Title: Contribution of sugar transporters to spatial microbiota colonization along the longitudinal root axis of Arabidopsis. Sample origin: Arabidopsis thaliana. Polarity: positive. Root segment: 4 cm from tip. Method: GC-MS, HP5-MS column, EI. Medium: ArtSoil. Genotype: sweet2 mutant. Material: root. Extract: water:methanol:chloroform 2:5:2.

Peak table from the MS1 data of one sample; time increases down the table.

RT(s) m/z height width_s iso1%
559 174.1 2.2e3 2 -
559 135.0 1.6e3 2 -
560 146.0 1.7e3 3 -
560 227.0 1.3e3 2 -
561 241.0 6.0e3 1 23
561 255.0 3.1e3 2 -
561 99.0 2.9e3 2 -
561 256.1 2.8e3 1 -
561 257.0 1.2e3 1 -
561 113.0 2.2e3 2 -
562 245.0 7.8e3 1 24
562 143.0 1.8e3 2 -
563 341.0 2.7e3 2 37
564 97.0 1.8e3 2 -
564 166.0 1.9e3 1 19
564 81.0 1.5e3 2 -
565 170.0 1.3e3 1 -
565 103.0 5.7e3 2 -
565 191.0 2.3e3 2 22
565 88.0 1.5e3 1 -
565 205.0 1.3e3 2 -
566 146.0 1.6e3 2 -
566 107.0 3.6e3 3 -
566 193.0 1.6e3 2 21
567 281.0 7.0e3 2 27
567 222.0 3.1e3 1 -
567 223.0 1.7e3 1 -
567 445.1 1.4e3 2 30
567 221.1 1.0e4 2 -
567 267.0 5.1e3 2 -
567 355.1 5.1e3 2 38
567 443.1 4.0e3 2 40
567 268.0 1.7e3 2 -
567 268.9 1.3e3 2 21
567 224.0 1.2e3 1 -
568 213.0 1.3e3 1 -
568 217.1 1.5e3 1 -
569 225.1 1.5e3 2 23
570 143.0 2.7e3 2 -
570 68.1 3.6e3 2 -
570 105.0 2.4e3 2 -
570 119.0 2.3e3 2 -
570 61.0 2.1e3 2 -
570 101.0 1.6e3 4 -
571 81.1 9.1e3 2 -
571 86.1 6.7e3 1 -
571 187.1 3.3e3 1 14
571 171.1 3.2e3 2 -
571 141.1 2.6e3 2 -
571 185.1 2.0e3 1 -
571 125.1 1.8e3 1 -
571 93.0 1.7e3 3 -
571 172.1 1.6e3 2 -
571 139.1 1.4e3 2 -
571 230.1 1.3e3 2 -
571 157.1 9.6e3 1 14
571 153.1 3.0e3 1 -
571 140.1 1.2e3 1 -
572 240.0 1.3e3 2 -
573 241.0 3.5e3 1 22
576 119.0 9.1e3 2 12
576 91.0 3.5e3 2 -
576 65.0 1.5e3 2 -
576 151.0 1.3e3 2 -
576 208.0 3.2e3 2 -
576 118.0 1.9e3 2 -
576 86.0 1.7e3 2 -
576 135.0 1.5e3 3 -
576 116.0 8.8e3 2 -
576 133.0 8.7e3 2 -
576 189.0 7.7e3 1 -
576 216.0 6.7e3 1 -
576 117.0 6.5e3 2 -
576 132.0 5.9e3 2 -
576 103.0 4.8e3 2 -
576 114.0 4.5e3 2 -
576 190.0 3.5e3 1 -
576 115.0 3.4e3 2 -
576 174.0 3.1e3 2 -
576 203.1 3.0e3 1 -
576 191.0 2.7e3 2 -
576 150.0 2.3e3 2 -
576 172.0 2.1e3 1 -
576 102.0 2.0e3 2 -
576 89.0 1.9e3 2 -
576 144.0 1.8e3 1 -
576 202.0 1.5e3 1 -
576 175.0 1.3e3 2 -
576 87.9 1.2e3 2 -
576 306.1 8.7e3 1 24
576 101.0 4.5e3 2 -
576 163.0 2.3e3 1 19
576 217.1 2.1e3 2 -
576 85.0 2.0e3 2 -
576 70.0 2.0e3 2 -
576 173.0 1.9e3 1 -
577 184.9 1.5e3 1 -
578 221.0 4.7e3 2 22
578 266.9 1.7e3 2 -
578 230.1 1.6e3 2 -
579 281.0 2.4e3 2 -
579 443.1 1.3e3 1 -
579 355.0 1.8e3 1 40
579 255.0 1.4e3 2 25
580 129.0 3.8e3 2 -
583 141.1 1.0e4 2 16
583 202.0 1.2e3 1 -
583 100.0 1.5e3 2 -
585 101.0 2.2e3 2 -
586 247.0 2.1e3 2 24
586 116.0 1.7e3 2 -
587 136.0 1.2e3 1 -
588 121.0 1.3e3 1 -
588 221.1 8.0e3 2 27
588 281.0 4.2e3 2 -
588 240.0 2.7e3 2 23
589 443.1 1.8e3 2 -
589 355.0 2.6e3 2 -
589 267.0 2.6e3 2 -
589 116.0 1.8e3 2 -
589 356.0 1.3e3 2 -
589 306.1 4.2e3 1 33
589 233.1 2.3e3 2 -
589 143.0 3.4e3 2 -
589 234.0 2.5e3 2 -
590 111.1 6.3e3 1 17
590 95.0 2.5e3 2 -
590 275.1 1.7e3 2 30
590 185.0 1.5e3 1 21
590 219.1 2.9e3 1 -
590 303.1 2.4e3 2 20
590 146.1 3.5e3 2 -
590 213.0 1.2e3 2 -
594 221.1 9.5e3 1 16
594 102.0 3.7e3 2 -
594 159.0 1.5e3 2 -
594 116.0 1.5e3 3 -
594 135.0 1.4e3 2 -
594 133.0 7.8e3 2 -
594 293.1 7.2e3 2 -
594 130.0 7.1e3 2 -
594 202.1 7.0e3 2 -
594 203.0 6.9e3 2 -
594 320.2 6.2e3 2 31
594 114.0 3.3e3 2 -
594 230.1 3.3e3 2 -
594 115.0 2.8e3 2 -
594 191.0 2.8e3 2 -
594 204.0 2.6e3 2 -
594 294.1 2.5e3 2 21
594 174.0 1.6e3 1 -
594 186.0 1.6e3 2 -
594 216.1 1.4e3 2 -
594 205.0 1.4e3 1 -
594 160.0 1.3e3 2 -
594 188.0 1.2e3 2 -
594 132.0 4.9e3 2 -
594 72.0 4.1e3 2 -
594 86.0 3.1e3 2 -
594 146.0 2.6e3 3 -
594 217.1 1.8e3 2 -
594 158.0 1.7e3 2 -
594 85.1 1.0e4 1 -
594 84.1 2.8e3 2 -
594 98.1 2.4e3 2 -
594 172.0 1.8e3 2 -
594 140.0 1.2e3 2 -
594 83.0 4.4e3 2 -
594 99.1 3.9e3 2 -
594 70.1 3.6e3 2 -
594 113.0 2.9e3 2 -
594 154.0 2.8e3 2 -
594 198.2 2.3e3 1 -
594 173.0 2.1e3 2 -
594 112.0 2.0e3 2 -
594 141.0 1.5e3 2 -
594 155.0 1.3e3 2 -
595 87.0 6.3e3 2 -
595 89.0 4.4e3 2 -
595 97.1 3.7e3 2 -
595 157.0 3.7e3 2 -
595 171.0 2.9e3 4 -
595 96.0 2.3e3 2 -
595 66.9 1.6e3 32 -
595 228.1 7.8e3 2 15
596 142.1 3.2e3 2 -
596 268.0 1.3e3 2 -
597 174.0 2.0e3 1 -
598 228.1 1.7e3 2 -
599 153.0 2.4e3 2 -
599 337.1 3.2e3 2 30
599 184.0 2.9e3 2 -
599 156.0 2.7e3 2 -
599 142.0 1.3e3 2 -
599 68.0 1.3e3 2 -
599 154.0 1.2e3 2 -
599 283.1 6.0e3 2 22
599 181.1 2.9e3 2 23
599 157.1 1.6e3 2 -
599 238.0 1.6e3 2 -
599 114.0 1.2e3 2 -
599 158.0 3.0e3 2 -
599 339.0 1.8e3 2 30
600 267.0 1.0e4 2 27
600 191.0 3.7e3 2 -
600 261.1 3.0e3 2 -
600 355.1 1.0e4 1 37
600 443.2 5.2e3 1 43
600 205.0 1.8e3 1 -
600 445.1 1.6e3 2 26
600 323.0 1.2e3 2 37
600 240.0 1.6e3 1 -
600 255.0 1.5e3 2 -
600 239.1 5.6e3 2 -
600 254.1 3.8e3 2 -
600 146.1 4.3e3 4 -
600 231.1 1.2e3 2 -
602 128.1 7.8e3 2 -
602 143.0 6.8e3 2 -
602 103.0 5.5e3 2 -
602 115.0 2.5e3 3 -
602 103.9 1.5e3 2 -
602 111.1 6.7e3 2 -
602 117.0 5.2e3 4 -
602 95.0 2.7e3 2 -
602 219.1 2.6e3 2 -
602 303.1 2.4e3 2 29
602 185.1 2.0e3 2 21
602 112.0 1.3e3 2 -
602 169.0 1.6e3 2 -
602 125.0 1.3e3 3 -
603 174.0 1.4e3 2 -
603 243.1 2.1e3 1 -
603 213.1 1.4e3 3 23
603 139.0 2.2e3 2 -
603 113.0 1.6e3 6 -
603 283.1 1.5e3 2 29
603 337.1 1.4e3 2 30
604 181.1 2.1e3 2 -
604 156.0 1.7e3 2 -
604 224.0 1.4e3 2 23
604 102.0 3.1e3 2 -
604 275.1 2.4e3 2 -
604 130.0 8.0e3 2 -
604 154.1 4.8e3 2 -
604 204.0 1.4e3 2 -
604 97.0 3.1e3 2 -
605 129.1 8.3e3 2 -
605 143.1 5.7e3 2 17
605 83.1 2.4e3 2 -
605 141.1 5.1e3 2 -
605 159.1 4.4e3 2 -
605 125.0 2.0e3 2 -
605 104.0 1.2e3 2 -
605 160.0 1.2e3 3 -
605 217.0 1.3e3 1 -
606 140.0 1.2e3 2 -
607 174.0 1.2e3 2 -
608 88.0 1.8e3 1 -
608 143.1 3.9e3 1 -
608 97.1 2.9e3 2 -
608 141.0 2.7e3 2 -
608 159.0 1.5e3 2 -
608 129.0 1.5e3 2 -
608 115.0 2.1e3 4 -
608 113.0 1.3e3 2 -
609 219.1 1.4e3 2 -
609 229.0 2.1e3 1 20
610 72.0 4.8e3 2 -
610 128.0 2.3e3 2 -
610 114.1 7.2e3 2 -
610 104.0 1.3e3 3 -
611 189.0 1.5e3 2 -
612 373.1 8.5e3 2 35
612 185.1 1.8e3 2 -
612 140.0 1.6e3 2 -
613 129.1 2.7e3 2 -
613 100.0 2.2e3 3 -
613 146.0 2.1e3 4 -
613 130.0 1.0e4 2 -
613 117.0 9.1e3 2 14
613 116.1 7.3e3 2 -
613 74.0 4.4e3 3 -
613 245.0 3.2e3 1 25
613 234.0 2.2e3 1 25
613 144.0 1.4e3 2 -
613 220.0 1.3e3 1 -
613 202.0 1.3e3 2 -
614 227.0 1.3e3 2 -
614 102.0 2.9e3 2 -
614 218.0 1.2e3 2 -
614 125.0 1.5e3 2 -
616 217.1 1.2e3 2 -
616 228.0 2.7e3 2 -
617 175.0 1.5e3 1 -
617 248.1 3.9e3 2 -
617 174.1 3.9e3 2 -
617 249.0 1.3e3 2 -
617 290.0 1.2e3 1 -
619 185.1 2.3e3 2 -
619 257.0 2.0e3 2 -
620 129.1 3.3e3 2 -
620 111.0 1.3e3 2 -
620 113.0 1.2e3 3 -
622 350.1 1.3e3 2 37
622 142.0 1.8e3 2 -
623 129.1 3.2e3 2 -
623 130.0 5.6e3 2 -
623 146.1 2.3e3 4 -
623 185.1 1.7e3 2 -
623 144.0 1.3e3 2 -
623 116.0 1.2e3 3 -
623 70.1 3.6e3 2 -
623 101.0 1.6e3 2 -
623 86.0 1.5e3 2 -
624 100.0 1.6e3 4 -
624 102.0 1.2e3 2 -
624 205.0 1.3e3 2 -
624 201.0 1.7e3 2 -
626 257.1 4.0e3 1 -
627 142.0 2.7e3 2 -
628 258.0 2.1e3 2 -
629 155.0 1.4e3 2 -
630 156.0 2.5e3 2 -
631 117.0 7.4e3 2 17
631 129.0 2.9e3 2 -
631 83.0 1.8e3 2 -
631 145.0 1.4e3 2 -
631 229.1 8.2e3 2 17
631 132.0 3.1e3 2 -
631 201.0 1.6e3 1 19
631 185.0 1.5e3 2 -
632 142.0 3.3e3 2 -
634 103.0 4.4e3 2 -
634 116.0 1.7e3 3 -
634 82.0 1.5e3 2 -
634 85.0 1.4e3 6 -
634 171.0 1.3e3 2 -
634 282.0 1.2e3 2 -
634 113.0 1.2e3 3 -
634 135.0 1.2e3 3 -
634 224.1 7.8e3 1 16
634 283.1 5.1e3 2 28
634 70.0 2.6e3 2 -
634 184.0 2.8e3 2 -
634 337.1 2.5e3 2 31
634 352.2 1.9e3 1 33
634 195.0 1.3e3 2 -
635 129.1 7.9e3 2 -
635 111.0 2.7e3 2 -
635 83.0 2.3e3 2 -
635 174.1 1.2e3 1 -
635 157.1 6.4e3 2 15
635 88.0 1.4e3 2 -
636 209.0 2.2e3 3 23
636 128.0 1.4e3 4 -
637 174.0 1.2e3 2 -
637 187.1 1.5e3 2 -
638 350.1 3.5e3 1 39
639 144.0 1.7e3 2 -
639 160.0 1.2e3 3 -
640 142.0 2.0e3 2 -
642 221.0 1.3e3 2 -
642 83.0 1.2e3 3 -
642 141.0 1.6e3 2 -
643 255.0 6.0e3 2 24
643 70.0 1.7e3 2 -
643 270.0 1.2e3 1 -
643 72.1 9.5e3 1 -
643 109.9 1.2e3 2 -
643 299.0 1.2e3 2 29
644 210.9 1.2e3 2 -
646 139.0 2.6e3 2 -
647 229.1 1.7e3 1 -
647 179.0 2.7e3 2 -
647 211.0 2.3e3 2 -
649 184.0 1.4e3 4 -
649 142.0 4.4e3 2 18
649 352.1 1.4e3 1 31
649 206.0 3.5e3 2 -
649 100.0 3.0e3 2 -
649 337.1 2.0e3 1 31
649 243.0 1.4e3 2 -
650 283.1 2.2e3 2 -
652 97.0 1.9e3 3 -
653 281.0 1.0e4 2 29
653 327.0 4.1e3 2 -
653 503.1 2.1e3 2 -
653 327.9 1.6e3 2 -
653 399.0 1.2e3 2 -
654 341.0 2.4e3 2 -
654 416.0 1.5e3 2 -
654 504.1 1.2e3 2 -
654 271.1 7.5e3 1 19
654 415.0 2.8e3 2 -
654 98.0 2.8e3 2 -
654 70.0 1.9e3 3 -
654 199.9 1.5e3 2 -
655 85.1 2.6e3 3 -
655 218.0 1.3e3 2 -
